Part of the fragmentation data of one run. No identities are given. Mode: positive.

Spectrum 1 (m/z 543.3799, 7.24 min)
117.0900 : 23.6; 157.1214 : 10.7; 175.1324 : 15.1; 186.1239 : 8.1; 233.1749 : 39.4; 234.1826 : 4.5; 255.1592 : 11.8; 271.1524 : 4.5; 273.1664 : 7.9; 313.1974 : 43.1; 314.2026 : 4.5; 315.2077 : 4.9; 329.1858 : 5.2; 331.2085 : 34.9; 332.2083 : 4.5; 371.2415 : 19.1; 387.2314 : 5.9; 389.2496 : 63.2; 390.2610 : 17.7; 429.2870 : 7.1; 445.2793 : 14.4; 447.2909 : 100.0; 448.2959 : 11.3; 487.3258 : 7.9; 503.3134 : 8.8; 505.3338 : 48.2; 506.3397 : 11.6; 541.3547 : 8.1

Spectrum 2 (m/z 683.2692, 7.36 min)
325.2085 : 15.8; 337.1684 : 10.3; 426.2563 : 16.7; 427.2491 : 10.7; 451.2066 : 12.4; 466.2278 : 9.5; 503.2459 : 13.3; 538.3757 : 25.7; 539.3765 : 14.2; 552.2689 : 11.5; 579.2473 : 10.7; 580.2563 : 13.5; 596.2670 : 36.8; 597.2584 : 9.9; 598.2797 : 9.3; 598.3862 : 22.9; 599.3965 : 16.8; 620.3967 : 9.7; 623.2480 : 31.6; 624.2523 : 20.6; 625.2604 : 11.1; 639.3002 : 13.3; 641.3008 : 9.4; 665.2639 : 10.3; 680.4017 : 9.2; 681.3939 : 11.8; 681.4293 : 16.6; 683.2717 : 100.0

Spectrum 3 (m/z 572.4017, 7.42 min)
99.0824 : 12.5; 115.0748 : 13.0; 117.0906 : 46.3; 157.1234 : 12.3; 175.1338 : 79.1; 197.1152 : 16.7; 233.1747 : 55.2; 248.1331 : 14.8; 266.1383 : 38.9; 291.1578 : 12.4; 313.1967 : 36.2; 331.2071 : 52.1; 358.2110 : 14.6; 371.2403 : 29.0; 389.2514 : 89.9; 390.2584 : 26.8; 429.2831 : 16.3; 445.2755 : 16.0; 447.2944 : 100.0; 448.2949 : 16.7; 487.3234 : 13.6; 503.3226 : 17.3; 505.3326 : 86.3; 506.3333 : 23.3; 512.3629 : 11.8; 561.3539 : 12.1; 563.3777 : 39.2; 564.3765 : 17.5

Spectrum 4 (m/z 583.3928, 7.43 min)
107.0821 : 2.2; 115.0793 : 2.7; 117.0922 : 7.4; 133.1023 : 3.4; 157.1012 : 3.1; 157.1233 : 3.2; 159.1202 : 2.7; 175.1326 : 11.0; 213.1688 : 2.2; 215.1626 : 3.0; 219.1742 : 7.6; 233.1752 : 9.4; 278.1311 : 2.5; 313.1988 : 4.4; 331.2090 : 8.0; 371.2407 : 3.9; 389.2510 : 21.2; 390.2510 : 4.6; 429.2830 : 2.4; 445.2678 : 3.2; 447.2934 : 16.7; 448.2962 : 5.3; 503.3232 : 2.4; 505.3355 : 15.6; 506.3275 : 2.8; 563.3810 : 5.2; 564.3824 : 3.0; 583.3918 : 100.0

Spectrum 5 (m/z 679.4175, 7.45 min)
205.1217 : 0.7; 221.1151 : 0.8; 236.0995 : 0.7; 251.1236 : 1.0; 257.2280 : 0.8; 265.1075 : 0.7; 267.1252 : 0.8; 283.1183 : 0.7; 311.1511 : 1.7; 316.1414 : 0.9; 323.1840 : 1.8; 324.1849 : 1.3; 330.1776 : 0.7; 370.1890 : 0.7; 379.2252 : 0.8; 401.2293 : 0.9; 434.1810 : 0.7; 436.3018 : 1.0; 452.2292 : 0.7; 491.2440 : 0.7; 507.2427 : 0.8; 538.3736 : 0.8; 620.3723 : 1.5; 621.3624 : 1.6; 622.3636 : 0.9; 677.4075 : 1.6; 677.4561 : 0.7; 679.4160 : 100.0

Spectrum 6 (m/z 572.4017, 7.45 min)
115.0770 : 17.8; 117.0897 : 42.2; 175.1327 : 46.1; 233.1749 : 21.6; 266.1380 : 12.3; 284.1510 : 15.4; 309.2279 : 8.9; 313.1994 : 45.7; 314.1996 : 8.7; 331.2070 : 39.7; 340.2125 : 25.6; 371.2403 : 22.6; 387.2380 : 13.4; 389.2538 : 100.0; 390.2538 : 21.1; 429.2775 : 12.1; 445.2747 : 13.1; 447.2913 : 90.6; 448.2997 : 30.9; 487.3268 : 12.1; 503.3170 : 21.3; 505.3322 : 57.6; 506.3366 : 20.4; 512.3582 : 8.4; 545.3677 : 9.7; 563.3770 : 27.4; 564.3787 : 10.8; 570.3824 : 13.0

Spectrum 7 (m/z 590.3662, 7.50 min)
205.0846 : 4.2; 207.1385 : 7.2; 216.1016 : 7.3; 216.1384 : 3.6; 223.0966 : 7.5; 234.1482 : 24.2; 235.1533 : 4.8; 262.1443 : 15.5; 280.1545 : 21.2; 281.1571 : 4.0; 418.2215 : 12.0; 419.2245 : 4.1; 459.2259 : 5.2; 473.2327 : 7.2; 474.2805 : 5.8; 476.2577 : 3.6; 478.2430 : 16.0; 487.2487 : 22.7; 488.2511 : 9.7; 515.2478 : 4.1; 518.2342 : 4.1; 530.3451 : 36.4; 531.2404 : 63.9; 531.3476 : 15.0; 532.2465 : 53.4; 533.2491 : 15.2; 563.2504 : 4.0; 590.3658 : 100.0

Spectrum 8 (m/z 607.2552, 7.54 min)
123.1194 : 17.2; 182.0797 : 13.5; 184.0754 : 22.5; 242.1017 : 25.9; 262.1029 : 14.8; 354.2272 : 26.7; 436.2332 : 22.7; 474.2478 : 13.0; 475.2179 : 22.6; 476.2217 : 13.0; 483.2264 : 9.9; 485.2391 : 10.6; 501.2278 : 13.4; 502.2316 : 20.6; 503.2505 : 10.1; 529.2159 : 16.2; 530.2277 : 25.3; 531.2420 : 17.5; 539.2081 : 13.3; 548.2399 : 13.5; 548.3528 : 53.6; 549.2505 : 14.3; 549.3655 : 11.5; 561.2377 : 11.8; 589.2389 : 39.9; 590.2519 : 13.3; 591.2461 : 12.1; 607.2490 : 100.0

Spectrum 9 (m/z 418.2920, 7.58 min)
105.0327 : 1.3; 107.0775 : 1.4; 121.1041 : 1.5; 131.0872 : 1.1; 137.1262 : 1.1; 143.0884 : 1.4; 147.1127 : 1.5; 153.1270 : 1.2; 172.1156 : 1.4; 175.1512 : 1.2; 178.1239 : 2.2; 179.1104 : 1.7; 179.1761 : 1.4; 184.0724 : 1.1; 186.0689 : 1.4; 189.1613 : 1.4; 206.1121 : 1.3; 220.0240 : 1.1; 252.1206 : 1.8; 273.2279 : 1.2; 304.1457 : 2.0; 305.1455 : 1.7; 306.1675 : 24.8; 307.1700 : 3.9; 312.1122 : 1.1; 341.1848 : 1.2; 416.2697 : 1.5; 418.2932 : 100.0

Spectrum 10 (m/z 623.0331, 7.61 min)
204.9712 : 3.5; 289.9434 : 6.5; 292.9212 : 4.2; 329.9585 : 3.7; 331.9514 : 11.0; 333.9475 : 4.9; 351.9583 : 7.0; 354.9398 : 3.3; 373.9618 : 5.2; 391.9739 : 3.3; 393.9701 : 20.0; 413.9777 : 13.0; 415.9720 : 13.8; 455.9877 : 19.8; 457.9815 : 6.4; 475.9937 : 18.8; 477.9887 : 33.6; 478.9901 : 4.1; 494.0005 : 3.5; 540.0060 : 100.0; 541.0139 : 10.3; 558.0153 : 32.4; 623.0327 : 88.8

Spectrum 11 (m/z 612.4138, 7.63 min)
115.0769 : 3.0; 117.0901 : 7.4; 157.1205 : 5.0; 175.1335 : 8.5; 186.1263 : 3.6; 211.1341 : 2.7; 233.1781 : 9.7; 234.1767 : 2.8; 262.1479 : 2.7; 291.2138 : 4.5; 313.1946 : 4.7; 331.2089 : 8.8; 371.2435 : 3.0; 389.2543 : 15.1; 390.2527 : 2.7; 391.2612 : 3.8; 409.2666 : 4.5; 447.2937 : 20.7; 448.2996 : 5.4; 503.3252 : 3.9; 505.3324 : 14.2; 506.3270 : 3.6; 561.3619 : 4.3; 563.3796 : 8.4; 564.3846 : 3.7; 609.2661 : 7.0; 610.2695 : 5.9; 612.4158 : 100.0

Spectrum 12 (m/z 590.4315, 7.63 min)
108.0857 : 31.2; 115.0780 : 35.3; 117.0893 : 85.7; 133.0978 : 17.6; 157.1216 : 95.7; 173.1193 : 18.5; 175.1323 : 73.2; 233.1764 : 44.5; 244.1286 : 17.1; 262.1454 : 34.2; 278.1421 : 16.8; 280.1531 : 81.2; 291.2157 : 24.8; 309.2295 : 26.5; 367.2715 : 27.8; 411.3623 : 65.5; 418.2175 : 43.9; 425.3050 : 23.8; 470.3204 : 22.7; 478.2421 : 24.1; 528.3300 : 23.9; 529.3418 : 20.4; 530.3466 : 100.0; 531.3514 : 36.0; 533.2546 : 73.7; 533.3245 : 17.4; 534.2598 : 16.8; 588.3552 : 46.0

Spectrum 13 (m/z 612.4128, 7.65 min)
117.0878 : 5.7; 175.1316 : 9.0; 186.1217 : 3.6; 233.1719 : 6.6; 255.1520 : 3.2; 283.2613 : 4.0; 290.1430 : 5.1; 308.1469 : 3.1; 313.2006 : 6.5; 331.2099 : 7.9; 332.2067 : 3.8; 371.2485 : 6.7; 389.2509 : 22.7; 390.2499 : 5.4; 447.2940 : 22.9; 448.2990 : 3.5; 449.2987 : 5.9; 503.3248 : 4.0; 505.3362 : 14.4; 506.3322 : 3.2; 549.2451 : 3.2; 561.3661 : 4.4; 563.3738 : 10.4; 609.2589 : 18.7; 609.4149 : 5.1; 610.2570 : 6.9; 610.3669 : 3.6; 612.4127 : 100.0

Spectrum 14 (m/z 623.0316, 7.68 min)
245.9346 : 3.7; 269.9394 : 4.7; 287.9480 : 4.3; 289.9413 : 8.2; 290.9240 : 4.4; 329.9589 : 3.5; 331.9540 : 9.8; 333.9483 : 4.5; 351.9592 : 9.8; 352.9458 : 4.8; 353.9538 : 6.0; 373.9650 : 4.4; 393.9707 : 18.3; 395.9665 : 5.5; 411.9829 : 4.2; 413.9762 : 12.4; 415.9733 : 15.3; 455.9890 : 19.5; 457.9846 : 7.4; 475.9936 : 20.0; 477.9907 : 35.9; 478.9878 : 5.5; 521.3939 : 4.1; 540.0062 : 100.0; 541.0058 : 11.1; 558.0157 : 36.3; 559.0176 : 4.0; 623.0313 : 83.7

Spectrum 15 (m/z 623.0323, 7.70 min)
245.9361 : 3.9; 247.9311 : 3.6; 280.1512 : 7.3; 287.9436 : 3.8; 289.9429 : 6.7; 290.9254 : 5.5; 291.9366 : 3.9; 329.9631 : 3.4; 331.9506 : 11.9; 351.9596 : 9.4; 353.9543 : 4.2; 354.9443 : 4.1; 391.9727 : 3.4; 393.9686 : 21.5; 395.9628 : 3.5; 411.9781 : 4.1; 413.9779 : 15.6; 415.9721 : 16.3; 455.9874 : 19.6; 457.9861 : 5.1; 475.9920 : 25.4; 477.9886 : 39.9; 478.9900 : 5.2; 540.0063 : 99.2; 541.0108 : 7.3; 558.0165 : 27.5; 623.0320 : 100.0

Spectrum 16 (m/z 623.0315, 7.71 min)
269.9364 : 5.0; 280.1558 : 5.5; 287.9476 : 4.6; 289.9437 : 9.6; 290.9263 : 4.1; 291.9368 : 5.5; 329.9559 : 6.2; 331.9539 : 10.5; 333.9458 : 4.0; 351.9575 : 7.2; 353.9568 : 4.5; 373.9675 : 3.9; 391.9750 : 4.1; 393.9706 : 25.9; 395.9692 : 6.3; 411.9855 : 3.7; 413.9789 : 11.8; 415.9732 : 15.4; 455.9852 : 25.6; 457.9803 : 7.3; 475.9933 : 24.3; 477.9896 : 44.1; 478.9892 : 5.0; 494.0117 : 3.8; 540.0057 : 100.0; 541.0066 : 8.1; 558.0162 : 38.1; 623.0303 : 83.0

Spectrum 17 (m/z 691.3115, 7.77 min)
175.1456 : 3.1; 243.1372 : 2.6; 255.2095 : 3.1; 257.0796 : 3.7; 295.1617 : 2.7; 315.2081 : 3.5; 317.1741 : 4.0; 318.1764 : 2.8; 323.1542 : 2.8; 349.1849 : 2.8; 361.2131 : 3.8; 367.2372 : 2.6; 393.2334 : 2.8; 451.2693 : 3.2; 505.2270 : 3.9; 592.2723 : 2.9; 593.2762 : 10.4; 594.2794 : 4.4; 607.4263 : 3.4; 628.3876 : 3.0; 629.4038 : 10.2; 630.4130 : 8.6; 631.2881 : 11.7; 632.2932 : 3.1; 688.4047 : 10.3; 689.4306 : 18.1; 689.5364 : 5.6; 691.3140 : 100.0

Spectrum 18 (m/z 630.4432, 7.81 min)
115.0745 : 19.3; 117.0922 : 41.2; 157.1226 : 22.5; 175.1319 : 56.2; 233.1753 : 42.5; 234.1747 : 13.6; 255.1579 : 12.0; 308.1476 : 11.9; 313.2009 : 40.9; 331.2085 : 30.3; 371.2395 : 22.6; 387.2436 : 11.9; 389.2504 : 95.5; 390.2542 : 19.0; 429.2848 : 12.7; 445.2744 : 19.1; 447.2931 : 100.0; 448.2922 : 27.0; 487.3264 : 22.5; 503.3298 : 14.0; 505.3356 : 59.3; 506.3353 : 19.0; 522.3950 : 11.7; 561.3557 : 12.0; 563.3761 : 56.2; 564.3851 : 19.3; 572.3887 : 18.5; 621.4226 : 33.6

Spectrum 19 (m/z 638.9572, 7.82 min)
117.0926 : 61.6; 157.1229 : 18.2; 175.1327 : 69.1; 186.1257 : 31.6; 197.1152 : 23.4; 233.1755 : 73.1; 251.1422 : 25.4; 291.2154 : 19.4; 311.1664 : 25.0; 313.2011 : 19.9; 331.2066 : 34.0; 363.2646 : 43.4; 381.2748 : 17.5; 389.2506 : 100.0; 423.2875 : 36.3; 447.2924 : 82.1; 448.2966 : 43.1; 505.3321 : 71.5; 506.3360 : 29.3; 554.4011 : 17.7; 563.3808 : 56.4; 619.3953 : 29.1; 621.4246 : 42.3; 635.2890 : 34.8; 636.2909 : 70.1; 636.4080 : 62.2; 637.2771 : 28.1; 637.4031 : 29.2

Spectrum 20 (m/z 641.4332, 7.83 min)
117.0902 : 11.8; 157.1207 : 3.5; 175.1332 : 13.7; 186.1212 : 6.7; 233.1742 : 10.2; 291.2157 : 3.2; 311.1582 : 2.7; 313.1982 : 5.0; 331.2115 : 7.7; 363.2631 : 3.6; 371.2450 : 2.4; 389.2504 : 17.0; 423.2895 : 5.5; 424.2959 : 2.4; 429.2850 : 2.9; 445.2713 : 2.9; 447.2928 : 16.9; 448.2984 : 4.5; 503.3203 : 2.7; 505.3335 : 13.4; 506.3388 : 3.9; 553.4204 : 2.5; 563.3774 : 9.3; 564.3745 : 4.4; 621.4220 : 3.3; 638.4124 : 2.3; 639.2617 : 2.3; 641.4340 : 100.0

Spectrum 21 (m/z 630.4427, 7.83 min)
115.0747 : 18.3; 117.0918 : 35.7; 157.1210 : 21.2; 175.1331 : 65.4; 233.1742 : 48.1; 255.1569 : 14.8; 291.2188 : 12.7; 308.1464 : 32.2; 313.1985 : 28.2; 331.2065 : 37.9; 371.2412 : 25.9; 389.2500 : 100.0; 390.2542 : 23.2; 445.2728 : 15.4; 447.2939 : 95.4; 448.2993 : 16.5; 503.3270 : 15.3; 505.3314 : 64.5; 506.3369 : 18.8; 522.3975 : 19.8; 561.3520 : 15.3; 563.3766 : 62.6; 564.3781 : 19.8; 572.3992 : 20.1; 603.4024 : 13.7; 619.4008 : 13.6; 621.4198 : 24.3; 622.4148 : 9.6

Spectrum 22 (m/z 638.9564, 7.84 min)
117.0908 : 48.4; 175.1335 : 63.6; 186.1220 : 26.6; 233.1761 : 22.2; 234.1780 : 19.6; 313.1990 : 29.3; 331.2077 : 42.2; 363.2617 : 20.6; 389.2502 : 100.0; 390.2536 : 18.5; 447.2912 : 94.4; 448.2976 : 28.7; 505.3395 : 67.9; 506.3382 : 20.0; 535.4081 : 17.5; 550.2650 : 27.9; 551.2554 : 18.7; 563.3719 : 47.1; 576.2734 : 18.5; 576.3851 : 22.1; 579.2645 : 18.5; 607.2578 : 46.2; 621.4188 : 34.2; 635.2842 : 24.2; 636.2895 : 83.2; 636.4047 : 63.4; 637.2818 : 31.8; 637.4153 : 54.9

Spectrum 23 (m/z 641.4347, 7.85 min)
115.0754 : 4.5; 117.0932 : 7.6; 175.1286 : 5.5; 233.1803 : 7.2; 331.2100 : 4.7; 389.2518 : 13.5; 447.2998 : 16.1; 464.1736 : 4.6; 505.3377 : 11.6; 535.2713 : 6.1; 535.4039 : 4.4; 552.2736 : 23.9; 553.2716 : 8.1; 561.2469 : 10.2; 562.2559 : 6.3; 563.2748 : 5.5; 579.2514 : 18.3; 580.2615 : 15.1; 595.2938 : 7.6; 607.2576 : 17.4; 608.2585 : 7.2; 621.2734 : 13.1; 621.4247 : 5.2; 622.2664 : 8.6; 622.4174 : 5.3; 639.2795 : 100.0; 639.4214 : 5.4; 641.4327 : 33.9

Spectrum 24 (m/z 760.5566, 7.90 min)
119.0831 : 31.8; 126.0907 : 26.7; 135.1185 : 20.8; 138.0910 : 100.0; 145.1020 : 14.7; 156.1021 : 19.1; 159.1183 : 13.4; 182.1190 : 19.2; 184.0732 : 81.9; 219.2113 : 15.7; 254.2524 : 20.5; 257.2259 : 43.7; 261.2284 : 18.5; 263.2568 : 17.0; 272.2591 : 87.7; 273.2216 : 37.5; 273.2591 : 16.3; 274.2523 : 50.8; 275.2365 : 48.3; 278.2475 : 37.1; 290.2506 : 62.2; 292.2645 : 15.8; 308.2614 : 37.2; 352.2907 : 14.5; 410.3348 : 15.0; 436.3506 : 18.8; 562.4833 : 18.5; 580.4990 : 21.3

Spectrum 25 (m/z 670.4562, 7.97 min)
97.0643 : 7.0; 117.0899 : 20.0; 157.1039 : 11.1; 157.1233 : 10.6; 175.1337 : 30.5; 186.1245 : 13.2; 215.1668 : 7.0; 233.1783 : 28.9; 241.1061 : 12.6; 313.1954 : 13.0; 331.2081 : 16.3; 332.2110 : 6.8; 340.1782 : 11.0; 371.2421 : 7.2; 389.2525 : 25.6; 447.2969 : 50.1; 448.2921 : 12.8; 452.2995 : 25.7; 505.3364 : 34.5; 506.3367 : 11.2; 507.3365 : 7.2; 563.3787 : 16.1; 564.3798 : 12.7; 573.4944 : 6.9; 621.4114 : 19.6; 622.0280 : 19.2; 622.4333 : 9.1; 670.4562 : 100.0

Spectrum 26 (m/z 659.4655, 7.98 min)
115.0779 : 13.4; 117.0912 : 66.7; 157.1246 : 29.1; 175.1317 : 58.9; 186.1259 : 24.9; 197.1112 : 23.1; 233.1752 : 22.9; 291.2164 : 13.5; 313.1954 : 26.5; 331.2095 : 41.1; 371.2403 : 19.4; 389.2517 : 81.2; 390.2559 : 26.4; 447.2886 : 100.0; 448.2966 : 17.8; 487.3213 : 14.7; 503.3181 : 17.0; 505.3340 : 64.6; 506.3370 : 16.4; 554.4035 : 30.5; 563.3746 : 49.0; 564.3718 : 18.8; 575.2699 : 19.7; 603.4073 : 13.5; 619.4064 : 14.2; 621.4166 : 33.7; 657.4191 : 19.5; 657.4513 : 13.4

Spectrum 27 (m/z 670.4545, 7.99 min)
117.0897 : 10.2; 145.1024 : 2.8; 157.1210 : 4.9; 175.1312 : 8.1; 186.1273 : 7.0; 215.1591 : 3.8; 233.1750 : 7.4; 313.1951 : 3.4; 319.3018 : 10.3; 331.2087 : 6.6; 336.3295 : 4.3; 371.2350 : 3.1; 389.2484 : 22.2; 390.2551 : 4.3; 447.2914 : 20.1; 448.2938 : 7.8; 452.3030 : 2.9; 505.3354 : 23.9; 506.3397 : 8.1; 561.3578 : 3.6; 563.3735 : 10.2; 564.3715 : 3.8; 568.4210 : 8.7; 619.3939 : 3.4; 621.4182 : 10.9; 622.0258 : 7.7; 622.4200 : 3.9; 670.4568 : 100.0

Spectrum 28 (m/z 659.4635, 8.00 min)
115.0739 : 11.0; 117.0908 : 61.6; 157.1204 : 26.1; 175.1310 : 57.9; 176.1377 : 11.5; 197.1122 : 10.1; 233.1754 : 62.0; 251.1857 : 12.1; 291.2166 : 16.4; 313.1938 : 27.3; 331.2048 : 26.1; 371.2350 : 12.7; 387.2336 : 10.0; 389.2480 : 82.4; 390.2490 : 26.9; 445.2714 : 10.9; 447.2905 : 100.0; 448.2885 : 13.0; 503.3175 : 20.9; 505.3311 : 65.0; 506.3356 : 11.8; 554.4026 : 24.4; 563.3701 : 40.4; 564.3779 : 9.8; 621.4149 : 45.5; 622.4227 : 11.7; 657.4678 : 25.3; 659.4702 : 15.0

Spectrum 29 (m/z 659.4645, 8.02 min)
115.0750 : 37.4; 117.0903 : 67.0; 157.1208 : 28.1; 175.1302 : 66.7; 176.1352 : 18.7; 197.1119 : 20.8; 211.0988 : 31.1; 233.1746 : 54.2; 234.1758 : 12.5; 255.1597 : 20.1; 271.1183 : 25.4; 291.2210 : 22.2; 313.1987 : 31.5; 331.2057 : 54.5; 371.2473 : 18.2; 389.2490 : 100.0; 390.2541 : 22.2; 445.2705 : 27.9; 447.2899 : 83.3; 448.2913 : 29.8; 503.3184 : 24.7; 505.3344 : 67.6; 554.3992 : 37.2; 555.4030 : 13.7; 563.3745 : 49.1; 621.4240 : 25.4; 622.4259 : 14.0; 657.4785 : 29.1

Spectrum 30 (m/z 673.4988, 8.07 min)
154.0874 : 10.1; 172.0961 : 12.3; 238.1418 : 8.2; 242.1046 : 8.3; 247.1330 : 8.4; 265.1445 : 7.7; 266.2119 : 14.8; 284.1508 : 50.1; 285.0864 : 9.4; 285.1566 : 13.8; 293.1348 : 8.4; 302.1502 : 9.3; 310.1304 : 7.7; 311.1483 : 8.7; 313.0858 : 15.2; 331.0952 : 7.9; 344.1604 : 7.9; 396.2748 : 100.0; 397.2802 : 35.5; 398.2716 : 13.4; 456.2972 : 47.8; 457.3027 : 12.3; 508.3922 : 8.2; 509.4098 : 10.6; 568.4210 : 58.6; 569.4261 : 21.2; 670.4499 : 8.6; 670.9732 : 10.3

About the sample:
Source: Atta texana
MS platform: maXis
Run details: material: fungus garden; method: C18 reversed phase LC, maXis Q-TOF, ESI positive; extract: dichloromethane-methanol (2:1); setting: fungus garden layer D
Study: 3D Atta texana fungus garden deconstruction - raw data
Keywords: Atta texana, Fungus-growing Atta texana
Repository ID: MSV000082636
